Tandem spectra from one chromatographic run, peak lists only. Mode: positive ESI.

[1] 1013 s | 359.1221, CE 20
359.1249;0.20  269.2998;0.16  241.9637;0.16  188.0772;0.22  185.1146;0.21  185.0743;0.51  166.0630;0.16  124.9988;0.34  116.0514;1.00  88.0207;0.48  67.0539;0.28  61.9851;0.20  59.9924;0.42  57.0692;0.77  45.0321;0.51  42.0552;0.49  41.0548;0.26  41.0387;0.26

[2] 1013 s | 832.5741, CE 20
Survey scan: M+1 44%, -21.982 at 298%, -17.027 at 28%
832.5705;0.97  830.5626;0.56  775.5065;0.18  747.4732;0.21  652.5944;0.95  651.5786;0.18  651.5247;0.34  650.5780;0.79  649.5606;0.21  648.5612;0.19  648.5012;0.23  647.4954;0.21  627.5312;0.18  625.5156;0.31  184.0722;1.00  169.1930;0.17  146.9802;0.73  86.0979;0.24

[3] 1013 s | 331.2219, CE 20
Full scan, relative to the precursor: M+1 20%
331.2258;0.84  222.1813;0.18  188.1554;0.18  69.0704;0.86  67.9889;1.00  45.0352;0.82

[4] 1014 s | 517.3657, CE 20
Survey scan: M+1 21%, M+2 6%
517.3655;1.00  512.1519;0.03  477.7290;0.03  457.8235;0.03  422.7922;0.03  416.1674;0.03  380.0707;0.07  345.3904;0.03  341.2397;0.08  320.0682;0.03  199.1315;0.12  180.0689;0.03  159.0340;0.06

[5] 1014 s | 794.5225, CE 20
794.5244;0.31  783.5637;0.12  782.5538;0.15  781.5450;0.12  780.5837;0.10  780.5473;0.57  754.5263;0.12  735.4503;0.14  733.5222;0.10  614.4754;0.09  612.4647;0.13  611.4574;0.46  599.5038;0.08  575.4993;0.09  506.9691;0.10  185.0746;0.09  184.0707;1.00  146.9799;0.56

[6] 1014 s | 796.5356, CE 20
796.5362;0.10  794.5977;0.06  794.5292;0.09  782.5552;0.07  781.5551;0.07  780.5453;0.24  735.4454;0.05  613.4760;0.10  612.5638;0.04  612.4669;0.06  611.4575;0.20  575.5014;0.06  185.0730;0.07  184.0717;1.00  146.9801;0.14  124.9981;0.03  98.9825;0.05  86.0945;0.07

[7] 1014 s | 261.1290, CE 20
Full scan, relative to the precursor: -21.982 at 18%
261.1303;1.00  138.1261;0.08  132.1247;0.08  76.0258;0.08  57.0699;0.51  43.0557;0.56  40.9363;0.08

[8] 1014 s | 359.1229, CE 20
359.1257;1.00  305.1981;0.53  265.2723;0.86  264.2618;0.14  243.0690;0.95  239.9656;0.14  214.0965;0.27  184.0706;0.69  124.9968;0.41  117.0593;0.45  116.0688;0.95  116.0533;0.97  106.4585;0.12  90.0175;0.66  68.8916;0.12  61.0113;0.12  59.9907;0.66  57.0688;0.73

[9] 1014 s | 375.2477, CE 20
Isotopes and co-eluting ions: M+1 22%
375.2466;1.00  330.3389;0.03  327.0627;0.01  313.1828;0.01  262.0755;0.01  249.1079;0.06  196.9630;0.02  175.8941;0.01  127.0986;0.01  81.0688;0.04  45.0325;0.08

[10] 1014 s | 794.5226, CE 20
794.5237;0.18  792.5299;0.05  784.5676;0.06  783.5603;0.14  782.5577;0.09  781.5438;0.08  780.5443;0.50  736.4454;0.07  725.5543;0.06  721.4687;0.09  627.5123;0.05  613.4711;0.12  611.4595;0.39  184.0714;1.00  146.9805;0.26  86.0944;0.06  69.0688;0.06  40.9606;0.05

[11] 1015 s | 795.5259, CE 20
795.5204;0.19  783.5638;0.06  782.5629;0.15  781.5480;0.09  780.5439;0.17  776.5772;0.05  735.4496;0.12  614.4826;0.05  613.4745;0.14  612.4640;0.20  611.4600;0.24  577.5181;0.06  465.2318;0.06  185.0754;0.07  184.0723;1.00  150.0896;0.04  146.9814;0.31  98.9824;0.05

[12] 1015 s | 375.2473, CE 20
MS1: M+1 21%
375.2466;1.00  297.1252;0.05  296.1196;0.10  244.0770;0.03  221.2265;0.01  135.0930;0.05  57.0697;0.06  46.9947;0.05

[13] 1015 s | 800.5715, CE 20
800.5710;0.06  799.0156;0.03  798.5531;0.06  784.5746;0.06  783.5679;0.04  782.5620;0.13  781.5490;0.04  780.5474;0.08  621.4785;0.07  611.4593;0.02  597.4780;0.03  370.3535;0.02  359.1179;0.02  185.0759;0.05  184.0718;1.00  146.9803;0.03  124.9997;0.03  86.0952;0.08

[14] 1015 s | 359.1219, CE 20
359.1224;0.37  288.7780;0.07  279.2789;0.50  278.2737;0.36  265.2675;0.28  264.2664;0.78  231.9666;0.32  214.9089;0.07  184.0748;0.50  163.1394;0.07  116.0497;0.50  99.1451;0.07  79.2860;0.07  67.0519;0.38  64.5477;0.07  59.9902;1.00  57.0700;0.77  49.4207;0.07

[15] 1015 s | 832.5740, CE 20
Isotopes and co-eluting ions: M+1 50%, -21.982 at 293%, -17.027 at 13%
832.5712;0.92  830.5574;0.60  776.5806;0.17  773.5091;0.16  771.4827;0.19  652.5966;1.00  649.5131;0.63  647.4930;0.16  629.5448;0.20  627.5773;0.18  625.5093;0.13  622.4854;0.17  551.2839;0.13  463.2136;0.16  184.0713;0.58  146.9806;0.60  86.0963;0.22  69.0703;0.17

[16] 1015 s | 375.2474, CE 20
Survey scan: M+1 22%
375.2477;1.00  298.1440;0.04  291.1761;0.01  289.0342;0.06  193.1358;0.01  172.8929;0.01  57.0012;0.01  43.0549;0.08

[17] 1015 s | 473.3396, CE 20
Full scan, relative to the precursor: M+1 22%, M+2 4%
473.3412;1.00  455.3080;0.06  424.3939;0.05  390.9895;0.02  386.2709;0.14  385.1993;0.08  348.8516;0.02  328.4000;0.02  326.8779;0.02  270.9741;0.09  235.9941;0.10  201.0391;0.02  179.1783;0.11  163.0770;0.09  75.9956;0.02

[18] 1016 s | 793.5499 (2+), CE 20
805.5449;0.25  804.5460;0.23  796.5309;0.14  795.5239;0.19  783.5566;0.09  782.5595;0.18  781.5519;0.10  780.5483;0.12  621.4816;0.15  613.4792;0.17  612.4647;0.15  611.4583;0.75  599.4978;0.09  184.0716;1.00  146.9801;0.65  124.9986;0.09  69.0328;0.08  60.0805;0.09

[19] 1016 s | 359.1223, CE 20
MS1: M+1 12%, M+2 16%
359.1268;0.57  299.8597;0.07  264.2731;0.16  247.3080;0.07  243.0698;0.30  181.0721;0.07  172.1124;0.43  151.1306;0.27  148.9861;0.36  116.0514;1.00  59.9883;0.53  57.0686;0.26  54.0131;0.07

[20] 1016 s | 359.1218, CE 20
359.1232;1.00  272.1109;0.23  210.0888;0.21  195.1727;0.27  184.0712;0.25  176.1425;0.17  172.1129;0.26  159.9710;0.06  130.0499;0.06  116.7695;0.10  116.0500;0.36  108.0769;0.22  88.0205;0.21  78.0675;0.06  59.9897;0.39  57.0700;0.43  53.4968;0.06  52.9099;0.06

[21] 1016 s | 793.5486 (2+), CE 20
808.5723;0.13  806.5580;0.12  805.5573;0.14  804.5477;0.21  796.5305;0.13  795.5311;0.13  782.5574;0.19  781.5549;0.13  780.5417;0.24  758.5584;0.12  621.4802;0.16  613.4747;0.15  612.4606;0.22  611.4597;0.69  599.4973;0.12  597.4805;0.13  184.0716;1.00  146.9805;0.49

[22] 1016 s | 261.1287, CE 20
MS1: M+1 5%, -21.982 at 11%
261.1277;1.00  197.4318;0.19  181.6139;0.19  105.2747;0.19  89.5277;0.19  59.8093;0.19  42.9929;0.21

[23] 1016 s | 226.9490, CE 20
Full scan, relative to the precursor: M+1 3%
220.0032;0.13  189.8407;0.13  48.9159;0.13  45.0335;1.00

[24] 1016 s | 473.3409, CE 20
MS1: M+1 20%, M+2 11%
473.3414;1.00  462.3343;0.03  455.2104;0.12  366.4228;0.03  360.7466;0.03  353.7181;0.03  329.1550;0.11  301.2158;0.10  138.8771;0.03  136.1237;0.03  114.1277;0.15  57.0686;0.15

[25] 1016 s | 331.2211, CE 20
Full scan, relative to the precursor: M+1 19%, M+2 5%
271.5589;0.22  162.6539;0.22  161.7411;0.22  143.3787;0.22  129.0445;0.25  96.8934;1.00  89.7777;0.22  87.3169;0.22  64.4543;0.22

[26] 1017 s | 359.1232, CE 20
359.1234;0.50  341.2688;0.10  319.2126;0.06  303.2281;0.14  298.2699;0.16  265.2688;0.15  229.9704;0.17  184.0689;0.28  173.1187;0.09  172.1145;0.35  116.0522;0.33  88.0200;0.27  60.2076;0.11  60.0806;0.16  59.9893;0.30  59.9711;0.10  58.0716;0.23  57.0693;1.00

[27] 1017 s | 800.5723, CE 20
800.5784;0.04  798.5612;0.05  798.5366;0.05  794.5241;0.02  784.5740;0.04  783.5679;0.04  782.5611;0.10  781.5477;0.07  780.5453;0.06  745.4749;0.02  621.4803;0.04  185.0749;0.08  184.0718;1.00  166.0611;0.03  146.9801;0.06  124.9993;0.03  116.0533;0.03  86.0957;0.03

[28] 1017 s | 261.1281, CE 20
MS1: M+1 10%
242.8006;1.00  231.7565;1.00  197.9843;1.00  163.9917;1.00  83.1097;1.00

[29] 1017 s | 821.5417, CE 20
821.5428;0.11  819.5904;0.15  806.5594;0.09  804.5435;0.09  763.4820;0.11  762.4681;0.11  754.5271;0.10  652.5953;0.21  640.5955;0.10  639.4924;0.28  638.5764;0.12  638.4768;0.12  637.4706;0.44  621.4809;0.09  185.0752;0.15  184.0716;1.00  146.9803;0.33  124.9969;0.09

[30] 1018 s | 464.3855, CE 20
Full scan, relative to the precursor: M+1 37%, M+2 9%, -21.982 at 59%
464.3871;1.00  411.7930;0.06  366.0919;0.01  359.1627;0.05  355.0703;0.05  349.8034;0.01  346.7939;0.01  294.3224;0.01  283.0266;0.04  259.2335;0.01  241.1576;0.01  189.0857;0.01  103.0770;0.01  62.9805;0.05  52.9993;0.10  43.9525;0.01

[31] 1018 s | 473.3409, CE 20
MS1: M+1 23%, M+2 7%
473.3402;1.00  458.8734;0.02  420.1270;0.02  410.1674;0.03  399.0645;0.06  397.9915;0.02  371.0736;0.03  327.6712;0.02  323.7964;0.02  297.0196;0.02  209.1143;0.06  205.2280;0.02  173.1311;0.07  163.0872;0.02  108.0787;0.05

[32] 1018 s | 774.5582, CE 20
774.5519;0.06  772.6223;0.03  772.5845;0.03  772.5460;0.13  766.5312;0.02  758.5627;0.04  757.5515;0.05  756.5471;0.15  754.5283;0.02  611.4572;0.03  185.0749;0.04  184.0719;1.00  166.0713;0.02  130.0746;0.02  125.1310;0.03  124.9971;0.07  104.1065;0.03  60.0793;0.03

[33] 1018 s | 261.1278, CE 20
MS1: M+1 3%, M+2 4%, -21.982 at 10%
261.1271;1.00  235.8999;0.14  198.8345;0.14  179.1147;0.14  145.8415;0.14  143.0759;0.14  140.9183;0.14  138.0618;0.42  104.9750;0.14  69.0012;0.14

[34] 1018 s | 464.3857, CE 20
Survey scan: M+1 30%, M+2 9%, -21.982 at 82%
464.3839;1.00  457.2083;0.02  393.2973;0.03  392.2867;0.05  387.0771;0.06  378.1915;0.05  372.0923;0.05  366.0993;0.03  334.1791;0.11  265.0150;0.07  199.0922;0.10  145.1741;0.02  127.0367;0.07  124.9967;0.08  58.0643;0.07  52.9980;0.13

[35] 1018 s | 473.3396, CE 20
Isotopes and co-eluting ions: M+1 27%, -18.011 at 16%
473.3419;1.00  434.3231;0.02  377.2660;0.10  323.2556;0.07  261.1344;0.09  227.7778;0.02

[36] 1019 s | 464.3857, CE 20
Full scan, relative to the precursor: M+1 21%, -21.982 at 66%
464.3849;1.00  457.1808;0.02  387.1047;0.03  387.0800;0.06  385.2885;0.04  371.1044;0.03  356.0575;0.02  355.0708;0.03  299.0573;0.03  294.3164;0.03  263.0540;0.05  244.2058;0.03  236.9927;0.05  227.0052;0.07  223.0607;0.04  199.0898;0.05  124.9675;0.04  44.0493;0.04

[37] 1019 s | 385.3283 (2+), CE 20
387.4701;0.06  387.2003;0.16  368.3988;0.09  338.3368;0.11  265.2675;0.11  264.2637;0.09  262.2486;0.12  194.3017;0.03  185.0731;0.03  184.0715;1.00  124.9993;0.38  98.9850;0.09  97.1006;0.11  91.5225;0.03  86.0977;0.11  57.0691;0.11  55.0541;0.16  41.0378;0.27

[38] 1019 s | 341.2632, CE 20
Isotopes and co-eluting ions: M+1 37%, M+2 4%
341.2638;1.00  273.2502;0.03  264.2662;0.16  251.1540;0.03  228.7657;0.03  225.8889;0.03  220.1571;0.03  184.0751;0.28  67.0544;0.07  45.0325;0.12  44.0492;0.14  44.0128;0.09  43.0548;0.14  41.0430;0.14

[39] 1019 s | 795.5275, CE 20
795.5259;0.12  783.5620;0.10  782.5595;0.15  781.5497;0.10  780.5448;0.14  758.5573;0.07  746.4695;0.06  735.4553;0.09  652.5912;0.08  613.4703;0.14  612.4625;0.17  611.4587;0.31  575.5007;0.06  184.0715;1.00  146.9802;0.20  87.0956;0.06  86.0948;0.08  67.0538;0.08

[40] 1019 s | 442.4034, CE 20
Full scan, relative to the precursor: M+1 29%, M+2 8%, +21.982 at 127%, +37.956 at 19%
442.4058;0.14  427.3776;0.07  426.3928;0.12  425.3963;0.33  424.3933;1.00  423.3738;0.10  266.2803;0.08  227.1166;0.11  208.1993;0.14  191.1815;0.12  184.0720;0.16  176.1472;0.27  158.1357;0.14  155.0089;0.11  109.0998;0.11  71.0859;0.10  57.0705;0.32  43.0549;0.12

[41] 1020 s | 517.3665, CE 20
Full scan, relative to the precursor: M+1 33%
517.3671;1.00  489.3414;0.03  350.2680;0.03  319.8770;0.03  256.1403;0.03  148.1184;0.14  98.9824;0.14

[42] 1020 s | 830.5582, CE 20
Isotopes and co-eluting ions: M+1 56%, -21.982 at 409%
830.5600;0.66  828.5377;0.16  820.5292;0.13  809.6456;0.13  782.5536;0.14  772.5480;0.13  771.4693;0.18  649.5062;0.19  648.4929;0.13  647.4962;0.16  625.5137;0.13  621.4747;0.20  446.0615;0.13  294.9347;0.13  184.0719;0.37  157.1014;0.14  146.9804;1.00  135.1138;0.14

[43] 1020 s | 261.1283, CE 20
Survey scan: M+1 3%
261.1260;1.00  251.8469;0.45  135.9001;0.45

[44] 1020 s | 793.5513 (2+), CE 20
809.6414;0.19  808.5807;0.17  806.5499;0.21  805.5507;0.16  804.5389;0.21  796.6172;0.17  796.5343;0.29  795.6047;0.19  795.5325;0.52  782.5889;0.17  782.5568;0.50  780.5430;0.36  735.4501;0.19  612.4650;0.32  611.4598;0.82  184.0720;1.00  146.9811;0.82  60.0780;0.15

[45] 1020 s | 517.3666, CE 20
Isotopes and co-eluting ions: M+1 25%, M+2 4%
517.3647;1.00  433.2332;0.04  335.0814;0.11  233.1223;0.01  176.0985;0.01

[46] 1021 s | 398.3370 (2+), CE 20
482.3602;0.17  400.3435;0.25  264.2684;0.32  262.2508;0.39  184.0720;1.00  165.0900;0.26  161.1323;0.20  124.9965;0.14  122.0968;0.18  98.9824;0.17  82.0812;0.19  73.0286;0.16  71.0850;0.17  61.0385;0.20  57.0699;0.28  55.0541;0.26  45.0325;0.48  43.0538;0.40

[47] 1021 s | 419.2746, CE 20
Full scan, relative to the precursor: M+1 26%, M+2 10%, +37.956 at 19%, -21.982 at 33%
419.2731;1.00  397.3803;0.02  351.2479;0.09  327.3526;0.02  322.2271;0.05  314.0303;0.05  312.3156;0.02  251.1192;0.07  214.8905;0.02  202.8438;0.02  195.8563;0.10  172.8143;0.02  156.9778;0.06  155.0670;0.06  83.0811;0.11  58.9542;0.02  57.0709;0.09  52.9992;0.16

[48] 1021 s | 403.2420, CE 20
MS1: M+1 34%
403.2425;1.00  382.8063;0.05  375.2999;0.19  374.3021;0.20  364.2418;0.05  348.1299;0.05  322.1391;0.20  297.2449;0.18  279.2520;0.05  278.2796;0.22  266.7371;0.05  264.2656;0.20  247.2042;0.05  234.0908;0.10  184.0708;0.78  179.0390;0.05  93.0675;0.20

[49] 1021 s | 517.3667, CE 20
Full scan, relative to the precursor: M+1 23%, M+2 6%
517.3659;1.00  479.1591;0.02  459.3040;0.06  427.4587;0.02  416.6549;0.02  388.1324;0.02  381.2887;0.14  265.2508;0.07  243.2711;0.02  116.0044;0.02  103.0370;0.10  57.0713;0.10

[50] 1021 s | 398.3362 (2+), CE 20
400.2656;0.16  318.1028;0.19  264.2697;0.25  262.2514;0.38  247.1967;0.20  184.0705;1.00  124.9998;0.43  116.0533;0.16  114.4190;0.25  98.9830;0.26  86.0965;0.34  73.0271;0.20  70.0717;0.17  69.0707;0.22  62.0433;0.27  60.0809;0.23  57.0691;0.50  43.0541;0.42

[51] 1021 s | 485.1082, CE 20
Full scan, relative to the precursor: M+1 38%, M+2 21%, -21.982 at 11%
485.1078;1.00  466.3716;0.19  419.2606;0.27  404.0755;0.14  394.0658;0.17  335.2885;0.13  333.2785;0.08  315.1754;0.29  209.1124;0.23  182.9253;0.04  175.1192;0.16  149.0991;0.35  135.0437;0.10  117.0732;0.19  108.0504;0.04  87.0427;0.29  45.0336;0.46  43.0547;0.24

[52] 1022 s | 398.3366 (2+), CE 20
338.3374;0.44  265.2635;0.16  264.2674;0.96  262.2518;0.49  184.0738;1.00  175.7294;0.22  166.0636;0.26  124.9973;0.25  105.1091;0.23  99.1029;0.27  97.0836;0.18  72.0422;0.31  71.0837;0.25  57.0697;0.31  52.7840;0.21  46.0652;0.33  45.0343;0.23  40.0862;0.29

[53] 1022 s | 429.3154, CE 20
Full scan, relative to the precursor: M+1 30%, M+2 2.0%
429.3135;1.00  371.2100;0.01  329.7971;0.01  311.2887;0.05  309.2124;0.01  266.1624;0.01  229.1547;0.01  201.0171;0.05  151.1101;0.07  139.9990;0.02  108.9903;0.01

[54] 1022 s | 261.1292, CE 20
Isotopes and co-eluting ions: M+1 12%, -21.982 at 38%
261.1267;1.00  235.2582;0.07  96.0151;0.07  87.1143;0.07  65.0398;0.34  45.0354;0.43  43.0536;0.36

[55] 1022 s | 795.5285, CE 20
795.5220;0.08  793.5702;0.04  782.5598;0.16  781.5491;0.11  780.5441;0.12  760.5628;0.04  737.4434;0.03  626.5765;0.05  614.4743;0.09  613.4752;0.09  612.4643;0.12  611.4594;0.21  600.4976;0.05  599.4960;0.05  576.4986;0.05  184.0711;1.00  146.9810;0.13  43.0414;0.04

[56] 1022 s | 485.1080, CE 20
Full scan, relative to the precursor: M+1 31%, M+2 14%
485.1089;1.00  457.3327;0.05  443.4087;0.09  385.2699;0.17  307.6887;0.05  179.0133;0.24  165.0918;0.15  45.0342;0.22

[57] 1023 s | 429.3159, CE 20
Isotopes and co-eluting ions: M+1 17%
429.3167;1.00  376.0709;0.01  355.2602;0.04  288.0146;0.01  268.7740;0.01  256.2258;0.01  226.9464;0.07  172.9177;0.01  43.0548;0.07  40.9613;0.04

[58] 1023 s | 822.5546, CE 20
822.5526;0.63  820.5374;0.72  809.6444;0.20  807.5564;0.16  806.5561;0.19  805.5451;0.22  761.4666;0.14  754.5322;0.16  652.5944;0.18  641.5062;0.16  640.4924;0.27  639.4957;0.25  638.4810;0.52  637.4785;0.56  626.5837;0.19  184.0729;1.00  146.9805;0.22  56.0487;0.13

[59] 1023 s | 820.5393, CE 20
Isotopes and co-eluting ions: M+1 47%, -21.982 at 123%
820.5328;0.84  818.5868;0.21  808.5762;0.17  805.5530;0.20  804.5422;0.28  762.4632;0.20  761.4626;0.16  752.5571;0.10  652.5979;0.15  639.5789;0.11  639.4883;0.38  638.5786;0.42  638.4788;0.29  637.4772;0.44  622.4870;0.13  621.4754;0.10  184.0712;1.00  146.9809;0.59

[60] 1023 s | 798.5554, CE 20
798.5496;0.16  796.5733;0.03  796.5183;0.10  788.6094;0.03  783.5653;0.07  782.5586;0.08  781.5489;0.04  780.5472;0.12  760.5790;0.03  739.4551;0.03  633.5756;0.03  613.4728;0.06  185.0772;0.03  184.0716;1.00  146.9810;0.09  124.9981;0.07  123.1289;0.03  60.0795;0.05

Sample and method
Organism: Homo sapiens
Instrument: Bruker TIMS tof MS
Study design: Evaluates filter aided sample preparation (FASP) as a way to isolate both protein and metabolite fractions from one urine sample. Metabolite profiles of FASP filtrate and FASP residue (concentrate) are compared with untreated raw urine by LC-MS.
Sample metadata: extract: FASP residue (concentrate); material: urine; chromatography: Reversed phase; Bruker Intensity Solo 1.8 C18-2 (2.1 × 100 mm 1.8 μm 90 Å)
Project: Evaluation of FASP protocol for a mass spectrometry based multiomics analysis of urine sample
